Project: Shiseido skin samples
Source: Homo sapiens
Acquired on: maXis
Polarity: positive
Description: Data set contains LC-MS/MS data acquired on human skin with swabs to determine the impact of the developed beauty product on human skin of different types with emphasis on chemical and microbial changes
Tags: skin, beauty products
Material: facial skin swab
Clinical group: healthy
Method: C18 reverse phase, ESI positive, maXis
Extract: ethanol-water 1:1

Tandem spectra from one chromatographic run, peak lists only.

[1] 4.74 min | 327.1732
171.1368 16
189.0429 5
211.0914 4
219.0559 3
233.0709 4
233.1020 4
251.0792 5
255.1170 4
263.0802 7
264.1200 8
277.0977 2
289.0921 4
307.1039 10
327.1742 100

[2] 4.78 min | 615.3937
133.0862 12
171.1370 100
172.1412 10
177.1117 6
615.3937 39

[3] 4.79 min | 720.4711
89.0620 4
133.0859 8
171.1373 47
172.1414 5
177.1115 3
178.1133 2
189.1099 3
215.1622 3
283.1734 2
703.4447 30
704.4468 9
705.4579 4
720.4722 100

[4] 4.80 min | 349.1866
167.0615 4
171.1369 7
172.1394 3
189.0432 3
189.0777 10
211.0898 8
233.0689 4
233.1048 13
255.1166 10
263.0807 8
277.1302 5
286.1368 3
289.0919 3
349.1869 100

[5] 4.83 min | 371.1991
127.1101 6
167.0655 5
171.1375 25
172.1438 4
189.0415 7
189.0771 12
211.0895 12
233.1042 7
255.1154 14
277.1286 10
283.1549 4
327.1844 5
351.1319 6
371.2002 100

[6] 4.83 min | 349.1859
133.0875 6
167.0662 19
171.1367 14
189.0398 6
189.0799 15
207.0515 6
233.1010 10
252.1350 8
255.1150 7
261.1325 5
263.0807 6
307.1020 7
321.1181 7
349.1859 100

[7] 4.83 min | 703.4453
133.0856 17
145.0852 5
161.1219 5
171.1373 100
171.1675 6
172.1451 7
177.1121 12
189.1111 11
195.1215 7
215.1622 8
239.1463 9
283.1786 7
703.4481 56

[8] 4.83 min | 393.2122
127.1101 11
171.1367 16
172.1430 5
177.1104 6
233.1074 12
255.1182 13
277.1284 16
299.1426 7
307.1014 6
321.1578 7
321.6557 5
371.2014 5
377.1544 5
393.2144 100

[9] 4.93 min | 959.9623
215.0345 23
237.1348 19
507.9900 23
589.6765 23
690.0684 16
728.8862 21
768.6577 25
790.0052 18
880.6727 18
941.4746 18
950.0085 20
957.9774 28
958.0312 19
959.9614 100

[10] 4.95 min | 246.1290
81.0741 21
155.1421 15
171.1365 100
172.1417 11
183.0755 33
205.1338 17
207.0511 15
229.1830 19
233.0630 15
244.2720 12
246.1304 70

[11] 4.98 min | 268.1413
123.1196 12
152.0581 15
157.0856 13
161.0617 13
171.1448 21
181.1361 16
209.0704 14
219.1778 16
233.0692 22
247.1160 14
248.9172 11
251.0898 18
259.1489 12
268.1439 100

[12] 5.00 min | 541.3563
133.0855 9
133.1013 5
171.1372 100
172.1425 17
222.1531 4
443.1546 4
507.4947 5
539.3336 4
541.3599 12

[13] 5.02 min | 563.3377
103.0750 7
133.0818 3
147.1013 6
155.0792 3
161.1144 5
191.1256 3
209.1417 3
303.8442 2
421.1407 3
436.8416 3
508.3274 3
561.3234 16
561.6588 3
563.3391 100

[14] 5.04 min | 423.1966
103.0734 15
119.0932 8
155.1505 8
171.1328 14
263.0975 8
285.8360 8
291.0997 8
306.1771 8
317.1566 8
330.2446 10
333.1261 6
388.9737 8
421.2518 10
423.2001 100

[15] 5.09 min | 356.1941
211.0875 12
231.1005 11
259.1355 13
262.8808 14
264.8958 10
265.0999 10
270.1206 11
279.1256 18
319.0924 12
334.6827 13
338.9101 18
345.1618 10
346.1945 11
356.1971 100

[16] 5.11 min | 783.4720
152.1128 1
169.1051 2
415.0245 1
501.1362 1
533.3358 1
574.7649 1
585.3250 2
677.6514 1
683.3479 1
749.3906 1
777.4103 1
779.5151 1
779.9761 1
783.4725 100

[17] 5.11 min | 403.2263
103.0752 23
105.0892 28
133.0848 38
175.0953 24
199.1688 42
200.2108 24
207.0512 20
231.0476 21
313.1806 34
322.8762 20
385.6704 20
395.8660 21
401.2462 32
403.2258 100

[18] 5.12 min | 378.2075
167.0671 10
182.0322 13
199.1655 24
213.0950 14
233.0652 9
243.2502 9
263.0893 10
277.0884 10
296.8687 10
301.1440 17
307.0868 9
314.8373 10
351.1225 9
378.2108 100

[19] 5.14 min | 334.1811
156.0644 14
175.0271 15
199.1707 13
204.0839 15
219.1057 13
249.0653 14
257.1130 16
273.2193 17
281.1543 19
290.2438 18
296.1667 14
296.2824 16
327.1328 14
334.1795 100

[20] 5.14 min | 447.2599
124.1184 10
162.1102 10
199.1714 11
200.1705 19
207.1242 11
233.1300 10
306.9105 10
358.8741 12
362.1316 10
427.3328 12
444.7410 11
445.2780 100
445.7543 15
447.2646 87

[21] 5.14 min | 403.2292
95.0859 6
155.1423 6
199.1682 6
222.8992 6
226.1030 6
233.1389 5
269.2682 6
346.9227 5
351.0087 6
356.2007 6
366.8912 6
400.7195 20
401.2515 100
403.2314 45

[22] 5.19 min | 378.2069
173.0627 7
173.1214 7
199.1687 32
219.0498 7
226.0948 7
248.1124 13
263.0862 7
266.8443 6
281.1544 8
288.1511 6
292.1316 10
303.6714 7
325.1674 6
378.2068 100

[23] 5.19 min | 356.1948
117.0913 6
119.0798 7
175.0228 7
182.0814 10
199.1672 13
204.0862 11
219.0510 9
248.1089 7
264.8445 6
279.1280 7
306.8949 7
308.9096 6
335.1680 6
356.1973 100

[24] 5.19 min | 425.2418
155.1432 4
199.1689 100
200.1716 18
422.7405 11
423.2365 6
423.3081 5
425.2405 19

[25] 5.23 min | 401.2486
133.0813 2
155.1425 1
175.0887 1
199.1718 4
226.0962 2
231.1098 1
248.1044 2
253.0787 1
263.1019 1
270.1189 1
337.1311 1
371.8581 1
372.1990 1
401.2494 100

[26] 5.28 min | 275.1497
145.0171 3
154.0577 4
176.0690 4
189.0736 4
193.0365 2
197.0752 2
198.0832 36
199.1702 18
200.1756 2
207.0544 4
219.0509 5
237.0641 4
263.0827 10
275.1501 100

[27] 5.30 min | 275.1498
154.0555 4
163.0267 3
167.0644 5
176.0688 7
189.0761 9
198.0829 50
199.1699 26
200.1741 3
207.0691 3
219.0517 7
233.0687 5
237.0702 4
263.0815 21
275.1497 100

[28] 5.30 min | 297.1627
175.0267 3
176.0691 2
189.0447 4
189.0756 6
199.1701 13
200.1749 5
201.1718 2
219.0509 2
220.0963 21
233.0663 6
251.0844 2
263.0811 8
281.0935 2
297.1634 100

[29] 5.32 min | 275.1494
145.0195 2
154.0576 6
167.0659 7
181.0372 2
189.0431 3
189.0761 5
198.0820 32
199.0821 2
199.1679 29
219.0515 3
220.0555 2
250.8974 2
263.0788 18
275.1516 100

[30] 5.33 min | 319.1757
176.0702 5
193.0338 3
199.1694 20
207.0533 4
211.0905 5
219.0543 6
233.0642 3
233.1044 6
237.0621 3
242.1088 15
263.0806 7
289.0962 5
307.1076 13
319.1782 100

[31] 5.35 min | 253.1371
145.0183 3
145.0602 4
154.0580 6
167.0629 6
176.0698 27
181.0419 3
193.0352 12
199.1678 20
216.9320 3
219.0504 9
219.0715 4
234.9388 4
234.9605 4
253.1390 100

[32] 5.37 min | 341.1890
167.0634 2
189.0432 5
189.0777 6
199.1686 15
200.1696 3
219.0550 3
220.0938 3
233.1056 5
237.0661 2
255.1174 8
263.0772 6
264.1203 7
307.1034 5
341.1895 100

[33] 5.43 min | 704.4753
133.0855 12
145.1329 5
147.0996 8
177.1114 9
199.1687 100
200.1746 8
206.1384 6
404.6732 4
439.1995 9
687.4496 49
688.4534 16
689.4531 5
701.9579 5
704.4789 83

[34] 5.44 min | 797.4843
195.1034 1
199.1667 1
243.1953 1
252.1659 1
432.6758 1
482.9832 1
509.2869 1
527.2268 1
625.3381 1
626.3356 1
716.8511 1
747.2833 1
795.5390 1
797.4879 100

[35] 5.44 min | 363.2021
146.0613 5
155.1412 5
167.0648 12
189.0786 17
199.1716 9
211.0913 9
219.0488 4
233.0695 7
233.1048 7
319.1770 6
326.8732 5
345.1247 4
359.1497 5
363.2044 100

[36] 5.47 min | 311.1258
123.1156 14
142.9420 15
187.1028 11
191.1071 15
196.1096 12
199.0681 11
252.0779 8
272.1069 12
293.2273 12
294.9214 10
299.9043 10
303.0185 9
309.1326 9
311.1250 100

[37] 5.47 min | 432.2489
121.1007 41
157.0859 30
241.9071 32
275.0822 39
347.3883 33
350.8593 31
351.8543 29
357.8732 31
394.8552 28
414.1661 71
422.1926 29
429.2383 42
430.2390 36
432.2489 100

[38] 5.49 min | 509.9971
175.1481 22
296.0940 23
320.9159 25
329.9684 22
346.2936 22
353.8273 23
433.4913 30
475.2548 32
490.8094 29
498.4881 73
498.9938 40
506.9610 31
507.5012 100
507.9942 56

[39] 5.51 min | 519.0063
125.0995 20
227.9266 20
250.9135 26
306.1163 27
321.9287 42
331.9634 20
363.2339 23
377.2559 26
385.6809 28
425.8650 20
449.0093 28
498.4928 60
507.5023 81
517.2975 100

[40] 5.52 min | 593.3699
103.0706 14
117.0886 21
131.1072 24
177.1111 11
191.1256 17
209.1366 14
282.1763 14
285.1737 11
312.1346 12
492.1761 10
590.8594 11
590.9008 23
591.3930 10
593.3698 100

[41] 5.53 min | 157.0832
75.0265 2
144.9822 11
157.0829 100

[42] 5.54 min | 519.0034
103.0760 37
117.0895 76
147.1000 32
189.1182 27
219.0957 23
306.8487 30
332.1946 23
361.2160 24
375.1889 26
480.4836 34
498.3418 24
498.4916 50
507.5012 100
517.3036 91

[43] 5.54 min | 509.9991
117.0921 37
133.0844 29
135.0992 27
227.0763 24
233.0613 24
236.0941 32
330.9558 25
368.9738 30
391.7226 29
496.0757 26
498.4924 69
506.8153 26
507.4951 100
508.0085 45

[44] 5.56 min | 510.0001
89.0601 33
191.1322 32
195.1116 26
222.9160 38
400.8387 28
429.9476 42
434.7727 33
466.8561 26
494.3938 33
498.4893 100
506.8108 27
507.5030 74
508.0139 25
508.2624 25

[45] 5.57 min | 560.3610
87.0604 54
89.0594 57
103.0730 51
117.0898 73
118.0927 80
131.1066 42
133.0862 100
147.0954 63
298.1615 67
314.3824 47
381.2341 49
404.2484 50
467.4342 45
507.4988 43

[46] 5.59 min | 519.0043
117.0922 100
147.0499 29
184.0740 99
247.1381 34
258.1135 30
361.1897 35
395.4805 43
442.4841 31
451.9931 51
480.4901 32
498.4880 84
507.4988 64
508.0093 34
519.0080 33

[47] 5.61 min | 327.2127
113.0235 10
189.0435 14
220.0630 14
222.0366 9
262.0763 8
277.0704 10
282.9266 17
293.2079 9
293.2808 8
299.9086 9
300.9660 20
308.9179 9
325.2275 13
327.2117 100

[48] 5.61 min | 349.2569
140.0350 5
198.9192 8
199.1702 100
200.1671 23
200.2050 6
201.1741 6
215.7640 8
237.1076 6
282.9015 5
284.1811 5
301.1599 5
316.8629 5
331.1882 6
338.8900 7

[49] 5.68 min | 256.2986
76.0786 1
121.0980 3
131.0110 2
133.0620 2
177.1633 2
182.1587 2
183.1805 3
187.0257 3
199.0135 3
203.1422 3
220.2144 2
223.0012 2
227.1949 3
256.2997 100

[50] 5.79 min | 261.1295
139.0027 6
189.0409 3
191.1007 5
219.0539 11
243.1493 7
256.9978 9
259.1130 7
261.1319 100

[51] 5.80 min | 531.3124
89.0575 8
102.0967 7
133.0907 9
159.1043 7
161.1125 14
215.0415 7
216.1327 7
217.0558 7
297.2159 7
439.1623 9
443.8287 7
500.4467 8
529.3800 15
531.3101 100

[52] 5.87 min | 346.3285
88.0808 7
133.0930 7
140.1308 5
267.2819 6
269.9173 5
288.8934 4
298.3119 21
299.3156 7
308.9036 7
322.3371 4
327.1956 9
327.2525 7
336.3941 5
346.3300 100

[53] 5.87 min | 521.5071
184.0869 20
196.0840 21
271.9108 18
321.9276 17
325.2745 22
337.9561 18
434.9516 20
461.2809 20
498.4920 40
507.4890 100
507.9782 20
508.4988 29
518.3431 19
519.3493 19

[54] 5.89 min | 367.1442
169.0536 22
215.1959 18
219.0315 19
226.0894 20
234.9115 20
241.1515 19
243.1580 28
275.8399 24
281.8904 21
305.1981 38
316.9087 25
349.1292 19
365.2261 22
367.1411 100

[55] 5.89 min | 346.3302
81.0679 12
86.0641 11
118.0898 9
157.0809 9
185.0223 8
248.9901 7
270.8781 11
298.3095 26
299.3390 12
313.0329 10
320.8977 9
327.1976 13
328.3672 11
346.3300 100

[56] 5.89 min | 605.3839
199.0946 10
217.1076 10
250.9168 10
270.0635 10
277.2303 10
314.0342 13
319.1770 9
533.3478 9
575.4581 9
582.2193 12
593.2864 9
602.7140 10
603.3591 11
605.3845 100

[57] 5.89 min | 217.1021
157.0826 11
165.1240 8
217.1022 100

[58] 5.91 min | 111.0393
85.4925 5
88.0248 34
90.5256 100
92.5285 18
97.5276 28
100.5084 33
109.4285 12

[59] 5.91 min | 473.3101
150.1004 13
181.0791 17
190.0209 15
202.1275 19
218.1388 17
248.9340 19
282.2835 13
337.0973 15
362.1603 14
371.2469 15
373.1707 14
446.8489 13
471.2927 14
473.3103 100

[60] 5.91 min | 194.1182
89.0660 92
128.9375 78
135.0455 76
140.9659 85
152.0815 46
157.9639 88
158.9703 99
164.9755 42
165.1053 29
176.9762 100
177.0574 25
